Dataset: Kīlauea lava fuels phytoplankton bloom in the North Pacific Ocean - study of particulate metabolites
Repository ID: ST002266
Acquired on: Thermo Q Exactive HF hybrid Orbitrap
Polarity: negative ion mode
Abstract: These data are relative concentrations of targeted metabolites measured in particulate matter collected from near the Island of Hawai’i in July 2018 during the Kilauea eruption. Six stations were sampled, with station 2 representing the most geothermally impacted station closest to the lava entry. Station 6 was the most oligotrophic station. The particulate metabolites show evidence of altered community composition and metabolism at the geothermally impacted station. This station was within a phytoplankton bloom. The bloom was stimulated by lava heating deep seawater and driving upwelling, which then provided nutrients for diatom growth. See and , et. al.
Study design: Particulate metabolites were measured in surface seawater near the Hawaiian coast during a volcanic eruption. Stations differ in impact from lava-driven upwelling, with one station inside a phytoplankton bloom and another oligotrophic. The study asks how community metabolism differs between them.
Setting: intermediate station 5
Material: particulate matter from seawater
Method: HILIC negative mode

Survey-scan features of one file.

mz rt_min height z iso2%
377.143 4.91 1.4e5 - -
155.946 4.91 1.3e5 - -
124.990 4.91 7.5e4 - -
217.119 4.91 6.6e4 - -
60.869 4.93 2.7e5 - -
60.947 4.93 1.8e5 - -
338.910 4.93 7.5e4 - -
206.046 4.93 7.2e4 - -
258.146 4.93 6.4e4 - -
107.035 4.94 3.2e5 - -
109.040 4.94 3.0e5 - -
411.090 4.94 1.2e5 - -
60.975 4.94 1.2e5 - -
94.029 4.94 6.3e4 - -
473.283 4.96 1.2e5 - -
193.066 4.98 2.0e5 - -
185.003 4.98 7.2e4 - -
164.035 4.99 1.1e5 - -
156.943 4.99 1.1e5 - -
238.109 4.99 9.2e4 - -
137.027 4.99 7.7e4 - -
226.108 5.01 9.5e4 - -
89.023 5.02 1.2e5 - -
366.036 5.02 9.8e4 - -
206.163 5.02 6.4e4 - -
214.080 5.04 3.2e5 - -
265.148 5.04 1.1e5 - -
211.282 5.06 5.1e4 - -
227.744 5.07 1.3e5 - -
75.993 5.09 8.3e4 - -
445.643 5.10 9.6e4 - -
239.113 5.10 6.8e4 - -
438.808 5.12 2.8e5 - -
217.836 5.12 2.4e5 - -
61.017 5.12 2.1e5 - -
60.968 5.12 1.2e5 - -
250.145 5.12 8.5e4 - -
300.871 5.13 3.1e5 - -
60.967 5.13 1.2e5 - -
212.937 5.13 1.1e5 - -
378.848 5.13 1.1e5 - -
117.091 5.13 8.9e4 - -
362.715 5.13 8.4e4 - -
98.024 5.13 6.6e4 - -
443.644 5.15 2.8e5 - -
188.905 5.15 2.3e5 - -
60.869 5.16 2.9e5 - -
226.830 5.16 2.5e5 - -
211.882 5.16 1.1e5 - -
440.806 5.16 1.0e5 - -
206.046 5.18 9.3e4 - -
360.715 5.21 8.2e4 - -
224.803 5.23 1.4e5 - -
146.965 5.27 3.2e5 - -
313.931 5.27 1.5e5 - -
63.991 5.27 1.4e5 - -
209.949 5.27 1.1e5 - -
61.009 5.27 1.0e5 - -
377.143 5.27 8.5e4 - -
250.145 5.27 6.8e4 - -
273.077 5.29 1.7e5 - -
60.869 5.30 3.1e5 - -
226.108 5.30 6.2e4 - -
235.954 5.32 2.9e5 - -
60.976 5.32 1.3e5 - -
109.040 5.37 3.0e5 - -
132.056 5.37 2.0e5 - -
91.029 5.37 1.9e5 - -
140.967 5.37 7.5e4 - -
61.008 5.38 1.4e5 - -
357.062 5.38 9.0e4 - -
109.941 5.38 4.9e4 - -
227.747 5.41 1.2e5 - -
112.998 5.41 7.9e4 - -
152.038 5.43 2.4e5 - -
377.143 5.43 8.7e4 - -
194.031 5.45 7.3e4 - -
348.870 5.45 6.9e4 - -
60.978 5.46 9.0e4 - -
281.249 5.46 7.6e4 - -
73.028 5.49 2.6e5 - -
84.008 5.49 1.1e5 - -
60.973 5.51 1.4e5 - -
411.090 5.51 1.3e5 - -
311.169 5.51 1.2e5 - -
170.082 5.51 5.2e4 - -
114.933 5.52 1.7e5 - -
89.023 5.52 1.1e5 - -
140.071 5.52 5.4e4 - -
146.024 5.52 5.1e4 - -
366.036 5.55 7.7e4 - -
136.039 5.57 1.2e5 - -
194.940 5.62 1.1e5 - -
135.097 5.63 3.2e5 - -
390.176 5.63 1.7e5 - -
226.108 5.63 5.5e4 - -
129.055 5.63 5.1e4 - -
91.021 5.65 2.0e5 - -
243.062 5.65 1.2e5 - -
212.872 5.65 7.4e4 - -
124.990 5.65 7.3e4 - -
178.081 5.66 1.6e5 - -
279.039 5.66 1.3e5 - -
220.998 5.68 1.8e5 - -
173.010 5.68 7.4e4 - -
233.155 5.69 7.2e4 - -
61.009 5.71 1.1e5 - -
306.058 5.71 9.8e4 - -
141.001 5.72 2.2e5 - -
199.170 5.72 1.2e5 - -
60.976 5.72 1.0e5 - -
107.035 5.74 3.4e5 - -
61.012 5.74 8.6e4 - -
91.029 5.74 8.5e4 - -
87.008 5.75 6.7e4 - -
265.148 5.77 1.2e5 - -
115.039 5.77 8.1e4 - -
211.282 5.77 7.1e4 - -
117.040 5.77 5.2e4 - -
180.090 5.79 2.1e5 - -
61.036 5.79 1.4e5 - -
60.947 5.80 1.7e5 - -
141.030 5.80 9.3e4 - -
251.079 5.80 8.3e4 - -
61.037 5.80 8.1e4 - -
239.113 5.80 5.4e4 - -
195.905 5.82 3.3e5 - -
84.008 5.83 1.3e5 - -
72.992 5.83 1.2e5 - -
125.899 5.83 8.9e4 - -
64.000 5.88 7.9e4 - -
105.935 5.88 7.6e4 - -
232.925 5.90 2.7e5 - -
60.980 5.90 9.8e4 - -
377.142 5.90 8.8e4 - -
310.903 5.91 1.1e5 - -
61.010 5.91 1.1e5 - -
282.085 5.91 5.5e4 - -
227.747 5.93 9.5e4 - -
235.121 5.94 1.3e5 - -
60.974 5.94 1.2e5 - -
196.903 5.94 7.7e4 - -
60.957 5.97 2.2e5 - -
250.145 5.97 7.9e4 - -
239.113 5.97 6.0e4 - -
210.932 5.99 1.0e5 - -
338.909 5.99 5.9e4 - -
60.967 6.00 1.5e5 - -
61.010 6.00 1.3e5 - -
261.109 6.00 1.0e5 - -
214.080 6.02 3.2e5 - -
164.071 6.02 2.9e5 - -
208.934 6.02 2.2e5 - -
292.892 6.02 1.6e5 - -
164.035 6.02 1.4e5 - -
366.036 6.02 1.3e5 - -
129.091 6.02 7.6e4 - -
426.839 6.02 7.6e4 - -
60.967 6.04 1.2e5 - -
281.249 6.04 1.0e5 - -
212.937 6.04 9.3e4 - -
194.940 6.04 9.0e4 - -
109.040 6.05 3.1e5 - -
132.056 6.05 2.4e5 - -
61.027 6.05 2.2e5 - -
91.029 6.05 1.8e5 - -
172.121 6.05 1.1e5 - -
377.143 6.08 8.9e4 - -
128.034 6.10 6.0e4 - -
272.884 6.11 2.3e5 - -
212.873 6.11 9.7e4 - -
211.282 6.11 9.6e4 - -
117.040 6.11 5.6e4 - -
148.112 6.13 8.1e4 - -
206.046 6.13 6.8e4 - -
61.011 6.16 1.3e5 - -
60.979 6.18 1.1e5 - -
60.957 6.19 1.4e5 - -
226.108 6.21 1.0e5 - -
250.145 6.22 8.4e4 - -
424.902 6.22 7.0e4 - -
115.039 6.24 7.1e4 - -
240.871 6.24 6.3e4 - -
238.128 6.25 2.3e5 - -
306.069 6.25 1.9e5 - -
280.265 6.25 1.3e5 - -
156.066 6.25 6.2e4 - -
96.976 6.27 3.3e5 - -
338.910 6.27 7.2e4 - -
112.998 6.27 6.9e4 - -
170.082 6.27 6.8e4 - -
61.005 6.30 1.3e5 - -
61.017 6.32 2.1e5 - -
61.010 6.32 1.3e5 - -
227.742 6.32 1.3e5 - -
61.001 6.33 2.4e5 - -
60.967 6.33 1.3e5 - -
101.023 6.33 8.7e4 - -
210.932 6.33 7.0e4 - -
473.283 6.35 1.4e5 - -
